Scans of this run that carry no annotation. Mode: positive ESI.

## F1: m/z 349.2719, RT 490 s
m/z,Relative
84.0795,0.05
151.0939,0.04
177.1299,0.04
191.1414,0.04
195.0709,0.05
195.9447,0.04
199.1454,0.05
208.9118,0.04
215.1393,0.04
218.1741,0.04
264.0927,0.04
272.2731,0.06
289.1976,0.03
301.2061,0.04
305.2873,0.04
315.2585,0.03
318.6671,0.05
330.2457,0.05
333.2921,0.03
346.2453,0.05
347.2288,0.04
347.2544,0.03
349.2723,1.00

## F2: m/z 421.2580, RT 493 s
m/z,Relative
65.9577,0.04
145.1260,0.04
153.0596,0.05
167.0351,0.05
175.1514,0.05
189.1675,0.05
229.1320,0.04
241.1306,0.03
255.2381,0.04
282.0934,0.03
285.9068,0.04
288.9131,0.05
291.1602,0.04
295.2804,0.05
309.1333,0.04
311.2952,0.03
329.2335,0.03
334.1484,0.04
341.1920,0.03
353.1581,0.04
355.3382,0.04
359.2543,0.04
361.2450,0.03
377.2334,0.04
379.2345,0.05
382.1780,0.03
384.3326,0.04
405.3096,0.03
408.1553,0.04
418.3587,0.03
419.0999,0.04
419.1632,0.03
419.2411,0.05
419.2749,0.11
419.7554,0.03
421.2567,1.00

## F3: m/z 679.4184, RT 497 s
m/z,Relative
106.0760,0.03
106.9387,0.03
166.0923,0.03
172.1118,0.03
216.9128,0.02
219.1832,0.04
220.1773,0.03
269.9558,0.03
282.2537,0.04
291.2178,0.03
297.0887,0.03
349.2761,0.06
350.1759,0.03
357.1937,0.03
373.2277,0.03
427.1562,0.04
441.2141,0.03
470.1636,0.04
479.3175,0.03
502.8316,0.03
513.2612,0.03
551.3340,0.03
562.4460,0.03
590.7737,0.04
608.1251,0.03
611.2880,0.03
613.3829,0.04
617.2435,0.03
618.2675,0.03
625.2747,0.03
643.3873,0.04
663.5149,0.03
676.3427,0.04
676.6467,0.03
677.3842,0.04
679.4150,1.00

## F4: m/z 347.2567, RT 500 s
m/z,Relative
151.0940,0.03
157.0148,0.02
178.9891,0.03
188.0473,0.02
202.0991,0.03
208.0728,0.03
249.1326,0.02
262.1689,0.03
265.2780,0.03
280.9286,0.02
285.0399,0.02
289.2475,0.03
299.1547,0.04
303.2234,0.03
327.2870,0.03
337.2120,0.02
345.1619,0.05
345.2394,0.08
347.2561,1.00

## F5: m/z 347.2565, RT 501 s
m/z,Relative
115.0372,0.02
121.0983,0.02
166.0800,0.02
173.9633,0.02
176.0379,0.02
182.8170,0.02
189.0530,0.02
250.9959,0.02
254.2572,0.02
263.2366,0.02
276.7281,0.02
289.2507,0.04
307.2465,0.02
315.2341,0.03
327.9896,0.02
345.1538,0.03
345.2427,0.09
347.2561,1.00

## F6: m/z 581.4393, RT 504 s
m/z,Relative
147.9086,0.06
165.0657,0.07
177.1167,0.08
197.9809,0.06
211.1095,0.06
217.1993,0.06
255.1749,0.06
293.2120,0.14
311.2130,0.07
321.1518,0.07
323.1700,0.06
340.3254,0.06
379.9175,0.07
433.2333,0.06
447.9079,0.06
467.1615,0.08
467.8199,0.06
469.8625,0.08
471.2958,0.07
482.1068,0.07
497.3033,0.05
512.1627,0.08
534.7094,0.09
543.2803,0.07
562.4660,0.06
563.4054,0.06
579.3517,0.05
581.4384,1.00

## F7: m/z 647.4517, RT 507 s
m/z,Relative
121.1046,0.07
137.0981,0.05
177.9492,0.05
184.8890,0.05
191.1078,0.06
205.0148,0.06
209.0813,0.05
236.1286,0.06
252.1158,0.06
271.1180,0.05
304.9199,0.06
311.2110,0.06
315.2687,0.06
318.8692,0.05
323.9250,0.06
326.1136,0.06
332.2231,0.09
334.2430,0.08
335.2181,1.00
335.2808,0.05
335.9845,0.05
336.2217,0.22
336.3421,0.05
337.2229,0.05
339.1254,0.06
344.8854,0.07
362.3694,0.05
365.2620,0.07
376.2715,0.05
382.2091,0.06
424.8931,0.05
449.2435,0.06
507.2867,0.06
579.1689,0.09
588.7684,0.05
645.3811,0.05

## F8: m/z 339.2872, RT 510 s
m/z,Relative
131.0016,0.05
147.8989,0.03
157.1020,0.05
165.1680,0.04
167.1382,0.04
171.0304,0.04
231.2127,0.04
235.1300,0.04
296.3317,0.04
296.7361,0.04
301.1475,0.04
316.0648,0.05
316.1957,0.04
316.6772,0.04
318.7027,0.05
320.2679,0.04
323.2810,0.04
337.1094,0.04
337.2184,0.08
337.2690,0.09
337.3394,0.03
337.7127,0.05
339.2875,1.00

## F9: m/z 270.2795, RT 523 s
m/z,Relative
92.8659,0.04
95.0846,0.02
131.8253,0.03
133.9820,0.04
146.0677,0.02
187.1860,0.03
190.0230,0.03
209.1480,0.03
219.8828,0.02
239.8503,0.03
255.1561,0.03
267.2657,0.03
268.2491,0.03
270.2802,1.00

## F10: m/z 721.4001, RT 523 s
m/z,Relative
93.0789,0.08
175.0359,0.06
209.1106,0.05
222.0632,0.07
227.9561,0.06
245.0658,0.08
253.0527,0.06
277.1786,0.05
281.0901,0.09
301.2059,0.06
320.1546,0.06
327.1755,0.05
347.2002,0.05
350.2291,0.06
389.1005,0.06
401.2260,0.06
403.3097,0.06
413.3070,0.05
431.2766,0.07
441.2990,0.06
443.1196,0.06
444.3773,0.05
453.2906,0.05
489.3225,0.07
490.3047,0.05
508.3390,0.09
520.2980,0.05
610.3474,0.05
653.3086,0.05
655.7424,0.06
662.3845,0.05
710.3199,0.05
718.4321,0.05
719.2003,0.05
719.4838,0.07
721.3998,1.00

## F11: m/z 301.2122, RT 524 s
m/z,Relative
99.1085,0.06
103.0804,0.06
118.0947,0.07
166.1670,0.05
191.0640,0.06
203.1926,0.06
215.9780,0.05
221.2333,0.05
231.0916,0.06
237.9122,0.06
239.2309,0.06
240.2415,0.15
257.2459,0.21
258.2524,0.19
259.2617,0.06
272.0565,0.06
276.2597,0.05
291.2523,0.07
299.0822,0.05
299.1632,0.05
299.2376,0.05
301.2100,1.00

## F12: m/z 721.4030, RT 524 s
m/z,Relative
142.9478,0.03
153.0943,0.04
156.9673,0.04
195.1210,0.03
198.1013,0.03
199.1561,0.03
203.1046,0.03
211.1471,0.03
217.1495,0.03
219.2161,0.03
275.1740,0.04
309.1049,0.03
355.2449,0.04
369.2022,0.03
386.1456,0.04
389.2453,0.03
406.2041,0.04
437.1984,0.04
441.2567,0.03
461.2185,0.03
463.1182,0.06
464.1209,0.04
482.1723,0.03
489.3244,0.04
507.3123,0.04
507.3413,0.05
508.3189,0.05
509.3829,0.03
539.3676,0.03
596.2613,0.03
609.2722,0.08
683.1764,0.03
687.6470,0.03
717.4415,0.03
719.4077,0.04
721.4008,1.00

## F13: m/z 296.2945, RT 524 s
m/z,Relative
70.1022,0.03
95.0856,0.03
97.1020,0.04
103.0723,0.03
109.1078,0.06
123.1183,0.03
124.0862,0.03
125.0948,0.03
129.0703,0.03
129.1290,0.07
141.1640,0.06
145.1240,0.04
155.1772,0.03
159.1377,0.04
161.1353,0.06
170.1751,0.04
177.1669,0.03
184.1669,0.03
185.1708,0.04
198.1921,0.03
199.1869,0.03
215.1972,0.03
221.0113,0.04
226.2145,0.04
239.2367,0.31
240.2373,0.06
254.2474,0.04
257.2478,1.00
258.2518,0.13
259.7157,0.03
268.3050,0.03
274.8440,0.03
275.2070,0.03
275.2581,0.18
276.2638,0.06
296.2935,0.08

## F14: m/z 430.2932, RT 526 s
m/z,Relative
131.9464,0.05
133.0988,0.06
149.0217,0.07
151.1429,0.05
226.9495,0.17
230.1427,0.05
238.1149,0.06
261.1369,0.05
283.2650,0.06
337.7932,0.06
351.2897,0.09
352.2898,0.06
362.9195,0.05
411.3304,0.06
427.2823,0.05
427.3217,0.10
428.2346,0.05
428.3454,0.09
430.2934,1.00

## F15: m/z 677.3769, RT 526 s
m/z,Relative
105.0681,0.08
125.0000,0.08
150.1267,0.09
173.0770,0.10
187.0605,0.08
210.1852,0.10
213.0514,0.07
257.2456,0.08
276.2315,0.07
292.2382,0.08
297.0790,0.08
312.1074,0.10
341.1925,0.08
346.1845,0.09
347.2245,0.09
351.2901,0.08
374.2596,0.08
391.1835,0.08
413.3390,0.09
459.1948,0.08
463.2874,0.11
467.2734,0.09
476.1936,0.09
499.1710,0.08
551.2324,0.10
556.3655,0.08
565.3138,0.09
573.4317,0.10
598.2670,0.08
611.4733,0.08
613.3465,0.08
619.3381,0.08
644.4261,0.08
675.3667,0.09
675.5252,0.08
677.3759,1.00

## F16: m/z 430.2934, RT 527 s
m/z,Relative
55.0341,0.04
133.0874,0.04
139.1121,0.04
140.0338,0.03
158.9637,0.03
189.0995,0.03
208.0241,0.03
211.1502,0.03
217.1233,0.03
225.1164,0.03
226.9515,0.15
231.0858,0.05
255.0861,0.03
261.1323,0.03
269.1332,0.03
281.0955,0.04
297.1239,0.03
301.2203,0.03
307.1523,0.03
307.2325,0.03
309.3011,0.03
311.2885,0.06
312.2933,0.03
349.1906,0.05
349.2204,0.03
351.2770,0.06
365.2856,0.03
369.3173,0.03
395.3120,0.04
396.1553,0.03
408.7636,0.03
410.1893,0.03
415.2554,0.06
428.3264,0.03
428.3535,0.03
430.2921,1.00

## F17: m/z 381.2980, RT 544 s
m/z,Relative
109.1010,0.12
127.1105,0.04
174.9961,0.04
226.0307,0.04
264.0796,0.04
265.0896,0.03
266.0918,0.03
267.0732,0.04
267.1642,0.03
281.1083,0.04
281.1517,0.03
300.9676,0.04
301.0850,0.03
301.2025,0.03
309.0311,0.03
313.1698,0.03
314.8449,0.03
315.2309,0.05
317.2225,0.03
323.2216,0.03
325.2015,0.03
331.2093,0.03
334.8620,0.04
336.3203,0.03
341.1738,0.03
342.1928,0.04
343.1372,0.03
361.2679,0.03
362.0968,0.03
363.7689,0.03
378.2548,0.03
378.7930,0.03
379.2015,0.03
379.2424,0.03
379.2812,0.04
381.2977,1.00

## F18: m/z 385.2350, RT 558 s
m/z,Relative
96.0924,0.10
111.1303,0.10
133.0986,0.08
145.1021,0.07
147.1180,0.08
175.1067,0.08
252.8783,0.09
256.0911,0.08
265.1447,0.07
271.0854,0.07
287.1266,0.09
315.2457,0.07
319.1573,0.11
360.6743,0.09
367.3457,0.07
368.3496,0.07
370.8174,0.07
371.2336,0.05
382.2900,0.08
383.1554,0.09
383.2372,0.10
383.3134,0.08
383.4593,0.08
385.2332,1.00

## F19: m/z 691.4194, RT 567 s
m/z,Relative
135.0112,0.06
153.0572,0.05
226.9652,0.06
242.8707,0.06
258.0983,0.06
265.9620,0.07
285.1134,0.06
292.8575,0.07
304.1664,0.05
311.2973,0.06
381.7387,0.05
412.2792,0.05
416.8826,0.06
424.2741,0.07
427.0251,0.05
439.3521,0.06
447.9118,0.05
488.7847,0.05
514.4890,0.05
555.0374,0.06
575.8691,0.05
585.3402,0.06
597.8339,0.08
602.8907,0.07
644.9258,0.05
651.2336,0.06
687.5264,0.06
689.2600,0.06
689.3123,0.05
689.4182,0.05
691.4171,1.00

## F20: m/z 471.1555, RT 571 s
m/z,Relative
116.0515,0.16
116.0701,0.09
117.0499,0.09
137.1352,0.09
172.1154,0.51
173.1238,0.09
174.1123,0.08
189.0086,0.11
225.2112,0.15
270.9768,0.11
275.1973,0.15
276.2010,0.15
286.0348,0.09
286.9776,0.09
292.9145,0.10
302.2529,0.10
309.2826,0.09
335.2176,0.22
336.2242,0.12
338.2241,0.08
351.1782,0.11
351.6968,0.08
361.0177,0.08
364.9269,0.08
383.0690,0.08
385.2222,0.10
390.1519,0.08
397.1687,0.09
451.5111,0.12
468.3698,0.13
468.5519,0.11
469.1547,1.00
469.2906,0.41
469.3615,0.09
469.5625,0.09
471.1493,1.00

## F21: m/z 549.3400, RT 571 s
m/z,Relative
121.0672,0.08
133.0640,0.07
134.0645,0.12
142.9403,0.07
145.1138,0.09
179.0791,0.11
180.0986,0.13
183.0693,0.08
186.0841,0.09
207.0743,0.09
225.0778,0.08
226.0692,0.08
243.1371,0.07
289.1767,0.09
301.9658,0.07
307.0989,0.08
308.0902,0.08
315.2047,0.08
319.1283,0.08
377.1878,0.15
395.2236,0.10
465.8793,0.10
470.3791,0.07
472.4879,0.10
481.2677,0.15
481.9788,0.08
485.3140,0.07
489.3146,0.12
505.2621,0.08
507.2816,0.08
519.3658,0.08
546.3914,0.13
547.2945,0.09
547.3315,0.12
547.3928,0.17
549.3369,1.00

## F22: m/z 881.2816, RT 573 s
m/z,Relative
116.0518,0.07
117.0543,0.03
128.1434,0.04
172.1162,0.27
173.1227,0.06
174.1071,0.03
187.9867,0.03
217.0757,0.04
220.0621,0.03
226.9534,0.03
256.9673,0.03
265.9649,0.05
268.0216,0.03
270.9736,0.04
272.0212,0.03
272.1609,0.03
281.1147,0.03
286.0326,0.07
381.2095,0.03
398.7911,0.03
404.9167,0.03
446.8966,0.04
471.1040,1.00
472.1053,0.27
472.1679,0.03
473.1022,0.81
473.1762,0.03
474.1048,0.21
475.1013,0.18
476.1021,0.04
477.0987,0.03
590.4448,0.04
616.8083,0.03
687.3532,0.04
802.5392,0.03
815.5134,0.03

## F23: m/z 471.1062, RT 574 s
m/z,Relative
56.9084,0.02
111.0378,0.02
116.0513,0.11
128.1418,0.04
129.9918,0.02
156.9794,0.02
172.1155,0.21
173.1147,0.02
174.1181,0.02
185.0833,0.03
197.9720,0.02
199.0880,0.02
217.9679,0.03
243.9445,0.03
249.0784,0.02
286.0358,0.04
287.0382,0.03
312.3315,0.02
324.2398,0.03
329.1680,0.02
333.9552,0.02
334.8322,0.02
336.1810,0.02
338.2532,0.02
348.0820,0.02
351.0667,0.02
372.1631,0.03
431.1551,0.02
433.9739,0.02
468.2621,0.02
468.4817,0.03
468.5405,0.02
469.2959,0.03
469.3843,0.03
471.1049,1.00

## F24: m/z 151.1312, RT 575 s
m/z,Relative
49.0060,0.13
73.9613,0.09
90.0449,0.10
95.9205,0.10
106.0636,0.08
106.0779,0.11
107.0826,0.09
120.0798,0.34
121.0890,0.08
123.0482,0.10
134.0953,0.51
135.1049,1.00
136.1060,0.26
149.0187,0.09
151.1316,0.68

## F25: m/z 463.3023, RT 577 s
m/z,Relative
157.0666,0.03
165.0831,0.04
177.1136,0.05
178.1108,0.03
184.8887,0.04
199.1554,0.03
204.0070,0.03
218.9621,0.03
226.9573,0.03
235.0529,0.03
242.9011,0.03
258.0945,0.04
262.8483,0.04
271.1635,0.04
295.1705,0.03
300.0148,0.04
302.8724,0.05
350.2463,0.03
351.1743,0.09
369.1093,0.03
380.1840,0.03
384.1759,0.03
389.2088,0.04
393.2026,0.02
393.2316,0.03
399.2455,0.03
416.7354,0.03
423.3245,0.12
460.3159,0.03
460.7898,0.04
461.1556,0.02
461.2385,0.03
461.3505,0.03
463.3024,1.00

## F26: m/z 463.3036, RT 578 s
m/z,Relative
158.9655,0.06
270.9769,0.04
271.1931,0.05
294.2755,0.04
305.2393,0.04
395.2118,0.06
412.3310,0.04
419.3195,0.04
447.3300,0.05
460.7815,0.05
460.9908,0.05
461.0208,0.04
461.2513,0.08
461.3242,0.06
461.4225,0.06
463.3004,1.00

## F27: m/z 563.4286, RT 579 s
m/z,Relative
93.0709,0.10
136.9998,0.09
158.9680,0.12
184.8915,0.10
185.0539,0.09
207.1058,0.12
209.0811,0.10
217.0610,0.07
226.9458,0.08
233.1469,0.08
236.2201,0.12
249.1036,0.08
261.1411,0.08
272.9330,0.08
273.1796,0.08
294.8904,0.11
296.2521,0.09
310.9052,0.10
311.2144,0.13
312.2155,0.08
340.1704,0.08
342.9695,0.11
362.9269,0.26
364.7901,0.10
371.1772,0.08
385.3707,0.08
391.1353,0.08
412.9657,0.08
413.2732,0.09
430.9170,0.14
469.3050,0.10
511.3375,0.08
546.3635,0.08
561.3120,0.14
561.3916,0.21
563.4302,1.00

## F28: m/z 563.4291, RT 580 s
m/z,Relative
133.0779,0.09
141.1473,0.11
151.0766,0.07
158.9643,0.17
182.8973,0.07
190.1296,0.13
226.9515,0.14
232.1272,0.08
268.2974,0.10
280.2047,0.09
293.2082,0.18
311.2251,0.07
312.2194,0.16
317.9601,0.12
362.9252,0.20
375.2519,0.12
391.2144,0.08
396.0594,0.10
418.2040,0.07
425.1598,0.11
430.9101,0.08
439.0265,0.08
455.2068,0.12
496.2842,0.08
513.4374,0.07
527.3615,0.07
556.2943,0.08
560.4025,0.07
561.2764,0.10
561.3247,0.08
561.3897,0.17
561.8754,0.10
563.4267,1.00

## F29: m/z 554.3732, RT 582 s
m/z,Relative
133.0663,0.06
140.0686,0.05
150.0800,0.05
159.9759,0.04
177.1180,0.11
194.1570,0.05
195.0621,0.05
195.0927,0.05
213.1061,0.05
254.1389,0.05
271.1735,0.04
280.9010,0.07
281.9427,0.06
283.9715,0.05
285.2104,0.05
305.1490,0.06
349.1820,0.05
378.2155,0.06
380.2929,0.05
380.7782,0.05
380.9141,0.05
417.2458,0.07
417.7356,0.05
420.8968,0.06
427.1601,0.06
499.8057,0.05
508.5518,0.05
509.5434,0.06
543.8790,0.11
550.6118,0.05
551.1583,0.05
551.3530,0.35
551.8353,0.05
551.9050,0.05
552.3565,0.18
554.3726,1.00

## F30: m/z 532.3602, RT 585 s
m/z,Relative
158.9657,0.08
162.1533,0.08
166.0873,0.09
226.9471,0.12
243.9471,0.07
251.1908,0.07
254.1423,0.08
265.9684,0.08
312.1702,0.07
329.2425,0.07
336.2581,0.10
377.9837,0.07
381.3031,0.07
395.2241,0.08
397.2207,0.07
405.3456,0.09
406.9701,0.08
428.2143,0.07
465.2234,0.10
465.3044,0.07
475.2351,0.08
497.1092,0.08
497.3089,0.10
509.6518,0.09
527.8781,0.08
529.3271,0.09
529.3907,0.10
529.4247,0.10
529.5438,0.12
529.8187,0.14
529.8901,0.14
530.3038,0.07
530.3711,0.11
530.3997,0.10
530.5259,0.43
532.3586,1.00

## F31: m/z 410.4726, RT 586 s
m/z,Relative
124.0772,0.08
172.1146,0.08
177.1593,0.06
214.2554,0.07
243.9480,0.08
295.2497,0.07
305.0033,0.07
352.3022,0.09
370.2732,0.08
371.1612,0.14
408.2069,0.05
410.4722,1.00

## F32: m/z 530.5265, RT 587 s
m/z,Relative
157.0993,0.17
177.1111,0.26
199.8725,0.18
201.1237,0.17
204.1096,0.23
207.1490,0.20
219.1008,0.20
239.2459,0.19
243.0942,0.20
261.0512,0.17
330.2452,0.17
333.1631,0.19
362.9188,0.18
373.2047,0.20
373.3085,0.23
377.3841,0.20
378.2196,0.20
395.2311,0.43
395.7167,0.24
396.2296,0.18
403.2366,0.19
414.2896,0.17
427.3209,0.20
465.2201,0.20
473.2629,0.17
475.3347,0.18
485.9020,0.17
512.4636,0.17
522.3687,0.19
527.2105,0.17
527.2836,0.23
527.3887,0.24
527.5487,0.17
528.3875,0.18
528.5457,0.30
530.5285,1.00

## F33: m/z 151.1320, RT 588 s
m/z,Relative
48.9545,0.06
91.0582,0.09
94.0719,0.07
105.0576,0.06
107.0752,0.07
109.0689,0.05
118.0662,0.05
120.0797,0.14
134.0972,0.41
134.1243,0.07
135.1049,1.00
136.1080,0.14
149.1032,0.07
149.1090,0.05
151.1309,0.45

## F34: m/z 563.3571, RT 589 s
m/z,Relative
151.0861,0.07
158.9631,0.24
161.0596,0.10
176.1402,0.08
179.0701,0.16
197.0798,0.13
219.0533,0.07
226.9487,0.16
253.1719,0.07
279.0892,0.08
287.1663,0.07
288.9143,0.12
291.1529,0.08
306.8930,0.07
311.1086,0.08
311.1963,0.07
339.1138,0.08
384.3358,0.08
391.2224,0.08
411.2766,0.07
421.2531,0.07
430.9176,0.07
437.7506,0.08
455.2823,0.09
461.2341,0.07
503.3443,0.07
506.5631,0.10
516.3763,0.10
524.3301,0.08
526.3372,0.10
529.4375,0.08
551.3894,0.08
560.3914,0.10
561.3321,0.09
561.3885,0.12
563.3546,1.00

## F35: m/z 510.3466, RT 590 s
m/z,Relative
129.9826,0.05
133.0891,0.06
151.1545,0.06
177.1135,0.08
189.1015,0.06
241.1177,0.06
284.2948,0.13
303.8845,0.05
305.0965,0.05
308.8904,0.05
319.8039,0.07
327.1956,0.06
329.1858,0.08
371.8174,0.05
380.2809,0.07
397.1524,0.05
447.9064,0.05
463.3607,0.05
469.3088,0.05
482.8307,0.06
495.4322,0.06
499.3477,0.06
500.3438,0.08
507.3181,0.13
507.8036,0.13
508.2095,0.06
508.3347,0.06
508.5414,1.00
510.3437,0.68

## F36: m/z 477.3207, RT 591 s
m/z,Relative
153.0536,0.04
171.0609,0.02
177.1137,0.02
183.1340,0.02
205.1030,0.04
218.9210,0.02
221.1262,0.02
236.1253,0.02
253.0613,0.03
256.3009,0.02
271.9803,0.03
287.8583,0.02
306.2277,0.03
365.2037,0.02
433.2410,0.02
441.2740,0.03
446.7072,0.02
459.2729,0.02
460.2717,0.02
461.4739,0.02
474.1052,0.02
474.1939,0.02
474.3657,0.01
475.0983,0.06
475.3042,0.02
475.3778,0.02
475.4099,0.02
477.3186,1.00

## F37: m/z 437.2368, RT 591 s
m/z,Relative
121.0695,0.09
163.1506,0.09
165.0883,0.07
189.8139,0.08
199.1555,0.07
210.1154,0.08
252.8768,0.07
269.2401,0.08
279.0928,0.10
300.9775,0.08
304.9960,0.08
320.8574,0.07
361.1728,0.10
371.1503,0.10
371.1609,0.06
434.3936,0.05
434.7207,0.07
435.2791,0.07
437.2372,1.00

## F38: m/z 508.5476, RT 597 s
m/z,Relative
131.0696,0.04
135.1173,0.06
226.9445,0.13
233.9102,0.04
241.0221,0.04
254.1452,0.06
254.2911,0.04
254.9294,0.04
276.1546,0.04
282.3170,0.05
284.2901,0.04
285.2977,0.04
302.9972,0.04
306.8920,0.04
308.7892,0.04
332.2153,0.04
364.2732,0.05
370.9892,0.04
372.1593,0.04
375.2410,0.04
438.2589,0.06
440.1692,0.05
441.3299,0.04
444.2959,0.05
449.7957,0.05
475.4037,0.04
476.7889,0.06
491.3346,0.04
506.2063,0.04
506.3128,0.04
506.9364,0.04
508.5453,1.00

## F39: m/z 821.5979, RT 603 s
m/z,Relative
144.9318,0.09
158.9632,0.10
200.9544,0.08
226.9504,0.11
235.1570,0.10
288.9182,0.09
315.1061,0.08
318.1481,0.09
326.8867,0.09
337.1455,0.08
362.9491,0.08
392.2818,0.09
429.2264,0.08
429.2608,0.09
455.3213,0.11
456.8301,0.10
493.8750,0.10
495.3401,0.09
499.3302,0.09
560.3289,0.08
573.4879,0.08
591.2917,0.12
620.8238,0.08
683.0712,0.08
699.3859,0.08
736.8652,0.08
772.4437,0.08
775.3262,0.08
786.5349,0.09
817.5306,0.08
817.5754,0.07
818.5178,0.09
819.4645,0.05
821.5961,1.00

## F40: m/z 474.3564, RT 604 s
m/z,Relative
116.0508,0.06
135.0016,0.10
153.0544,0.05
172.1221,0.05
173.1209,0.05
200.9484,0.05
230.1211,0.05
249.0665,0.14
250.0466,0.07
255.0787,0.07
270.9865,0.05
289.0377,0.06
305.1320,0.08
306.1326,0.21
337.1459,0.05
349.9520,0.05
359.8650,0.05
361.1922,0.12
362.1958,0.07
362.2251,0.10
370.8433,0.05
394.1597,0.05
413.2701,0.11
417.2534,0.28
418.2625,0.05
431.3574,0.05
436.2195,0.05
453.7803,0.05
459.2743,0.05
460.2857,0.05
472.1098,0.08
472.2602,0.07
472.2972,0.05
472.3404,0.06
472.5010,0.08
474.3546,1.00

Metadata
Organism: Cyanobacteria
Acquired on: maXis
Preparation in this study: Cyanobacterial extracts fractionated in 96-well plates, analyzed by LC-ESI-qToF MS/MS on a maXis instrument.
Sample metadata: method: LC-ESI-qToF MS/MS, maXis
Data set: Cyanobacteria
